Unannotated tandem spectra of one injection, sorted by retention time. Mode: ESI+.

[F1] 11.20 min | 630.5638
Product m/z | abundance
--- | ---
109.0946 | 11.5
144.0725 | 9.7
149.0878 | 11.3
307.2595 | 100.0
308.2612 | 16.5
310.2822 | 10.7
321.1653 | 13.2
322.2178 | 15.1
323.2538 | 65.4
324.2574 | 12.6
343.1787 | 13.5
345.1946 | 14.4
438.7861 | 9.6
447.2892 | 17.1
448.3026 | 9.4
627.4991 | 10.5
628.5208 | 14.7
628.7557 | 20.7

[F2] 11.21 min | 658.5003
Product m/z | abundance
--- | ---
161.0542 | 8.0
179.0672 | 4.3
197.0759 | 7.3
207.0612 | 18.9
225.0721 | 100.0
226.0782 | 10.0
243.0789 | 12.6
249.1063 | 9.6
323.2550 | 4.6
345.2042 | 4.8
355.2055 | 6.0
356.2079 | 4.6
549.3319 | 8.7
601.4438 | 7.5
655.4803 | 4.7
655.5135 | 5.8
656.4977 | 8.2
658.4993 | 51.8

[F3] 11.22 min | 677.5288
Product m/z | abundance
--- | ---
307.2608 | 10.0
337.1026 | 45.9
338.1048 | 5.5
365.1326 | 100.0
366.1388 | 16.5
677.5304 | 9.4

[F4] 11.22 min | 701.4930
Product m/z | abundance
--- | ---
207.1409 | 14.4
229.1044 | 10.0
252.8771 | 9.6
278.1831 | 8.7
329.2357 | 9.1
337.0981 | 8.1
339.2845 | 20.9
365.1259 | 11.7
379.2361 | 8.2
411.3615 | 8.5
415.2054 | 18.1
417.2231 | 71.7
418.2210 | 9.2
419.2442 | 12.8
613.4521 | 8.0
622.7524 | 8.9
699.5016 | 16.6
701.4894 | 100.0

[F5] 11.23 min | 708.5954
Product m/z | abundance
--- | ---
227.1967 | 77.3
228.1988 | 10.5
365.1344 | 100.0
366.1353 | 25.8

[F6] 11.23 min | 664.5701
Product m/z | abundance
--- | ---
225.0722 | 6.7
227.1974 | 100.0
228.2007 | 10.3
343.2169 | 4.3
599.4680 | 4.4
661.4624 | 28.4
662.4703 | 14.1
662.5348 | 5.3

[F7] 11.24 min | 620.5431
Product m/z | abundance
--- | ---
227.1974 | 100.0
228.2008 | 12.0
307.1850 | 8.8
365.1271 | 4.1

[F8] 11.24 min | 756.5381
Product m/z | abundance
--- | ---
184.0688 | 25.5
227.1964 | 36.7
228.2002 | 27.0
262.2542 | 13.5
271.2296 | 5.5
320.1527 | 13.3
321.1404 | 5.5
385.2207 | 6.0
445.2300 | 13.7
446.2227 | 6.0
576.5315 | 5.8
621.4536 | 6.7
697.5208 | 7.3
753.5668 | 5.6
753.6403 | 9.1
754.5714 | 8.9
754.6282 | 8.9
756.5355 | 100.0

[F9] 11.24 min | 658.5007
Product m/z | abundance
--- | ---
179.0684 | 8.6
189.0489 | 8.6
207.0619 | 23.5
225.0753 | 100.0
226.0784 | 21.2
227.0833 | 14.1
243.0815 | 10.5
244.0865 | 7.6
249.1079 | 12.1
311.2502 | 9.3
345.1995 | 17.4
546.3742 | 28.2
601.4393 | 12.9
621.5121 | 7.1
655.4608 | 15.2
655.5084 | 20.3
656.5142 | 13.4
658.5026 | 88.7

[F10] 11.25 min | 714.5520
Product m/z | abundance
--- | ---
136.1160 | 6.4
229.1994 | 10.6
262.2458 | 7.3
307.2639 | 11.6
323.2557 | 31.8
337.1009 | 6.7
337.2740 | 9.6
339.1758 | 8.3
374.3218 | 6.8
401.2507 | 8.7
421.3503 | 12.1
443.3430 | 6.6
647.4838 | 6.5
711.5046 | 8.7
711.5480 | 12.3
712.5081 | 9.2
712.5632 | 11.8
714.5540 | 100.0

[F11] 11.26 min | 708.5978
Product m/z | abundance
--- | ---
227.1981 | 87.9
228.2023 | 18.4
365.1338 | 100.0
366.1383 | 22.2
708.5914 | 5.4

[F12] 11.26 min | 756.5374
Product m/z | abundance
--- | ---
121.0926 | 5.2
146.9751 | 7.0
184.0713 | 23.6
227.1220 | 7.5
227.1964 | 36.4
228.1999 | 12.8
262.2495 | 12.2
302.1356 | 5.7
317.1659 | 7.8
320.1454 | 14.5
321.1520 | 6.6
411.3598 | 18.0
445.2298 | 19.3
696.5086 | 7.4
752.6266 | 6.2
753.6348 | 6.4
754.5808 | 11.7
756.5356 | 100.0

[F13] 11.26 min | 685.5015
Product m/z | abundance
--- | ---
133.1003 | 6.7
135.0822 | 5.0
217.1935 | 4.5
252.1545 | 4.7
283.2556 | 5.1
307.2577 | 7.2
323.2730 | 4.7
338.1222 | 5.4
365.1308 | 5.0
366.1392 | 6.9
399.2116 | 7.1
401.2279 | 100.0
401.3063 | 5.4
402.2308 | 24.2
403.2407 | 6.4
683.5016 | 10.0
685.4976 | 68.7

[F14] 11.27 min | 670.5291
Product m/z | abundance
--- | ---
85.1075 | 7.4
111.0768 | 7.4
158.9624 | 8.5
183.1013 | 12.2
217.0756 | 7.8
227.1973 | 10.5
228.2002 | 9.9
293.1823 | 8.4
307.2571 | 17.9
323.2534 | 24.1
325.1940 | 8.4
369.2237 | 9.4
371.2291 | 8.3
383.2227 | 7.7
599.4647 | 21.7
600.4585 | 25.7
668.4775 | 12.4
670.5276 | 100.0

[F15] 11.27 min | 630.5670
Product m/z | abundance
--- | ---
149.1267 | 13.6
209.1111 | 15.7
227.0740 | 9.4
233.1149 | 9.8
245.2211 | 12.5
287.0975 | 9.4
307.2591 | 100.0
308.2656 | 26.0
309.2776 | 17.4
317.1700 | 17.3
323.2563 | 53.9
324.2629 | 17.6
345.1982 | 15.2
413.3714 | 14.8
438.2884 | 12.1
560.4207 | 9.7
627.5031 | 9.8
628.4634 | 12.6

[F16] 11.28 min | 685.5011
Product m/z | abundance
--- | ---
345.2400 | 4.5
363.2487 | 4.5
366.1291 | 4.3
367.1427 | 4.4
399.2186 | 7.4
401.2278 | 100.0
402.2312 | 27.2
403.2371 | 5.1
683.4819 | 12.5
683.5333 | 8.0
685.5029 | 69.3

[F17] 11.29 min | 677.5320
Product m/z | abundance
--- | ---
337.1028 | 47.9
338.1068 | 10.1
361.2327 | 5.1
365.1343 | 100.0
366.1366 | 19.9
677.5289 | 5.4

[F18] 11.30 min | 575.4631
Product m/z | abundance
--- | ---
166.1018 | 8.6
167.0613 | 9.2
227.1976 | 68.5
247.2286 | 7.7
260.0179 | 7.8
261.1095 | 21.2
261.1428 | 14.3
275.1613 | 8.7
281.2443 | 8.3
291.1891 | 13.7
319.2198 | 25.8
337.1013 | 36.2
338.0970 | 10.0
365.1309 | 23.7
366.3933 | 8.1
573.4044 | 9.1
573.4423 | 21.8
575.4629 | 100.0

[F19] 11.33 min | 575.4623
Product m/z | abundance
--- | ---
227.1968 | 83.2
228.2028 | 6.7
261.1103 | 12.1
261.1438 | 8.6
262.1529 | 5.6
263.1506 | 5.6
275.1539 | 6.0
276.1677 | 5.5
291.1653 | 5.1
292.1915 | 6.6
319.2213 | 27.7
320.2306 | 11.8
321.2358 | 4.7
337.0982 | 13.3
338.1061 | 5.9
365.1311 | 6.2
573.4431 | 16.0
575.4604 | 100.0

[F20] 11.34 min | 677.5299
Product m/z | abundance
--- | ---
337.1013 | 37.9
338.1071 | 7.2
365.1342 | 100.0
366.1381 | 18.1
677.5283 | 4.8

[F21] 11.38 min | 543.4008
Product m/z | abundance
--- | ---
120.0881 | 8.1
124.0836 | 14.8
148.0053 | 10.6
148.1161 | 8.7
149.0924 | 7.2
149.1311 | 8.7
187.1331 | 11.4
201.0065 | 9.2
210.0830 | 7.0
228.2366 | 7.2
249.1101 | 12.7
259.1271 | 100.0
260.1250 | 6.9
262.1492 | 8.1
282.8162 | 7.5
337.1049 | 28.5
385.3360 | 7.8
543.3939 | 29.5

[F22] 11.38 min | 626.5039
Product m/z | abundance
--- | ---
153.0879 | 5.3
167.1099 | 5.9
183.0968 | 15.3
185.0996 | 4.8
195.1003 | 11.5
233.2198 | 6.9
263.1937 | 4.8
277.1761 | 6.4
307.2638 | 8.2
315.1540 | 16.5
317.1703 | 43.3
323.2508 | 15.2
343.2259 | 8.9
345.1977 | 5.8
412.3592 | 6.4
623.5247 | 9.8
624.4807 | 10.7
626.5041 | 100.0

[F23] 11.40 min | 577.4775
Product m/z | abundance
--- | ---
227.1974 | 100.0
228.2006 | 11.5
291.1981 | 4.7
319.2206 | 13.1
320.2242 | 4.3
321.2373 | 11.8
365.1321 | 4.7
575.4596 | 20.7
577.4752 | 57.0

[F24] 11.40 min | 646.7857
Product m/z | abundance
--- | ---
233.1763 | 6.0
337.1031 | 100.0
337.2313 | 4.9
389.2459 | 6.5
497.3744 | 5.7
498.3854 | 5.1
505.3342 | 10.5
603.3998 | 5.7
621.4186 | 6.6
644.5229 | 4.3

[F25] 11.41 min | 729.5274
Product m/z | abundance
--- | ---
124.0827 | 13.9
307.2627 | 12.5
337.2695 | 11.5
417.2267 | 15.1
527.4247 | 11.2
573.4481 | 19.7
589.4409 | 12.8
595.4795 | 11.6
595.5081 | 17.4
599.4557 | 10.7
600.4740 | 12.9
602.4661 | 12.6
661.4813 | 10.5
725.5846 | 11.1
726.5848 | 16.0
727.5147 | 41.4
727.5682 | 37.7
729.5261 | 100.0

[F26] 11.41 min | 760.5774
Product m/z | abundance
--- | ---
124.0834 | 10.4
128.1513 | 5.8
184.0716 | 100.0
185.0748 | 7.1
251.1631 | 6.6
281.1375 | 5.6
307.2538 | 10.0
325.2735 | 18.8
411.2856 | 8.2
445.2304 | 29.7
446.2290 | 5.8
447.2272 | 6.9
625.4831 | 8.2
643.4325 | 6.1
757.5186 | 14.6
757.5647 | 11.0
758.5809 | 13.3
760.5875 | 7.1

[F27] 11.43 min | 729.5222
Product m/z | abundance
--- | ---
123.0776 | 11.3
151.1106 | 10.6
184.0707 | 15.8
319.1880 | 11.4
319.2241 | 13.0
333.2041 | 16.1
381.3633 | 11.5
418.2188 | 10.7
429.2546 | 14.0
443.3365 | 14.4
473.3896 | 10.5
597.4528 | 17.3
599.4540 | 10.7
725.6042 | 15.3
726.5906 | 11.2
727.5090 | 40.5
727.5840 | 19.3
729.5209 | 100.0

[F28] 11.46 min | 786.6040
Product m/z | abundance
--- | ---
146.9805 | 8.8
184.0703 | 100.0
185.0718 | 14.0
195.1717 | 8.4
238.1903 | 9.4
239.2296 | 12.3
267.1978 | 10.3
280.2542 | 17.1
298.2780 | 14.0
331.2818 | 10.5
337.1015 | 29.9
445.2342 | 20.4
531.4089 | 11.2
599.4578 | 9.2
608.5598 | 30.1
626.5759 | 9.0
783.5561 | 21.6
784.5884 | 19.1

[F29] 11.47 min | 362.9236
Product m/z | abundance
--- | ---
90.9738 | 7.1
101.0565 | 5.9
105.0284 | 100.0
106.0321 | 18.8
163.0734 | 32.1
164.0448 | 4.8
164.0890 | 7.5
200.0072 | 4.5
264.1913 | 4.9
305.2036 | 4.5
361.2664 | 4.4

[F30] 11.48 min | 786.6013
Product m/z | abundance
--- | ---
133.0903 | 8.5
184.0695 | 100.0
298.2665 | 6.8
337.1020 | 8.4
338.1079 | 16.8
341.2639 | 7.0
365.1318 | 9.4
445.2343 | 26.5
501.2730 | 8.5
502.2917 | 8.3
503.3012 | 9.7
608.5648 | 13.2
783.5398 | 10.5
783.5818 | 15.7
784.5263 | 6.4
784.5773 | 13.3
784.6530 | 6.5
786.6035 | 12.5

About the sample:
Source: Homo sapiens
Acquired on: maXis
Study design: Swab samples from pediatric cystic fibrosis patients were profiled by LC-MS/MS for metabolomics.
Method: maXis LC-MS/MS
Clinical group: pediatric cystic fibrosis
Project: Pediatric CF samples
